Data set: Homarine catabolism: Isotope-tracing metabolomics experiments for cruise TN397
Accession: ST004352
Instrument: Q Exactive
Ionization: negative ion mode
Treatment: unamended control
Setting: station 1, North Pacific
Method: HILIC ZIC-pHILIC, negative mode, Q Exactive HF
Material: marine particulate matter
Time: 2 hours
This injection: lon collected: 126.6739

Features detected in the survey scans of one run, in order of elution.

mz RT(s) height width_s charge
173.046 6 2.1e5 3 -
154.061 6 2.0e5 5 -
193.073 6 2.0e5 5 -
187.062 6 1.9e5 32 -
132.019 6 1.9e5 3 -
147.030 6 1.8e5 4 -
165.041 6 1.5e5 6 -
112.014 6 1.4e5 10 -
177.041 6 1.3e5 8 -
108.044 6 1.2e5 12 -
188.057 6 1.1e5 26 -
159.031 6 1.0e5 8 -
129.018 6 6.8e4 8 -
101.023 7 2.9e5 5 -
87.019 7 2.8e5 12 -
117.018 7 1.9e5 11 -
115.003 7 1.5e5 10 -
88.987 7 1.0e5 13 -
103.014 7 6.1e4 5 -
185.046 7 6.0e4 9 -
128.009 7 5.6e4 12 -
209.949 9 4.3e5 7 -
214.080 10 9.4e4 15 -
95.024 10 4.7e5 19 -
134.894 10 1.5e5 24 -
199.073 10 1.1e5 11 -
213.089 10 9.7e4 8 -
63.991 10 9.0e4 10 -
62.984 10 5.9e4 10 -
136.891 10 5.7e4 17 -
227.079 10 5.1e4 5 -
124.087 11 1.4e5 6 -
199.170 12 5.2e4 18 -
90.009 13 4.9e5 24 -
174.067 13 1.3e5 20 -
61.998 13 1.1e5 22 -
187.073 13 1.0e5 16 -
61.027 13 9.0e4 13 -
246.057 13 5.8e4 15 -
103.029 13 4.9e4 9 -
89.013 14 2.5e5 11 -
119.060 14 1.8e5 18 -
213.089 14 1.2e5 21 -
176.057 14 9.2e4 26 -
134.054 14 9.1e4 14 -
68.024 14 6.3e4 21 -
243.100 14 5.4e4 15 -
164.065 16 4.9e4 10 -
92.013 16 4.8e4 6 -
473.283 17 5.6e4 21 -
117.928 17 5.3e4 6 -
171.138 17 5.2e4 16 -
129.055 18 5.3e4 6 -
88.039 19 4.1e5 23 -
93.028 19 7.3e4 53 -
237.089 19 5.4e4 22 -
248.767 19 5.3e4 4 -
159.030 19 5.2e4 15 -
228.089 20 8.0e4 25 -
132.039 20 7.2e4 13 -
105.982 20 5.2e4 4 -
215.104 20 4.6e4 7 -
119.035 22 1.0e5 5 -
214.080 22 8.1e4 18 -
228.070 22 6.7e4 12 -
199.062 22 4.9e4 5 -
93.020 23 6.4e4 20 -
178.062 23 5.4e4 6 -
257.939 23 5.3e4 17 -
146.071 27 2.6e5 26 -
123.067 27 1.7e5 15 -
61.036 27 1.3e5 24 -
110.071 27 7.0e4 23 -
136.948 27 5.9e4 11 -
112.014 28 9.0e4 40 -
137.071 28 6.6e4 25 -
189.089 28 5.9e4 16 -
252.101 28 5.0e4 6 -
239.113 28 4.6e4 26 -
116.928 29 2.5e5 33 -
61.027 29 1.1e5 15 -
114.935 29 9.7e4 30 -
227.058 29 5.8e4 13 -
99.044 29 5.3e4 6 -
117.091 30 8.6e4 76 -
83.043 30 6.4e4 11 -
164.057 31 6.1e4 21 -
172.070 32 7.7e4 16 -
170.996 32 5.8e4 24 -
200.057 32 5.7e4 20 -
230.105 32 5.0e4 27 -
61.004 33 6.9e4 11 -
115.006 33 5.6e4 12 -
61.222 33 4.7e4 10 -
96.044 36 6.5e4 32 -
86.024 37 4.6e5 129 -
134.071 37 2.4e5 23 -
238.128 37 7.8e4 18 -
201.089 37 7.4e4 55 -
193.073 37 7.4e4 5 -
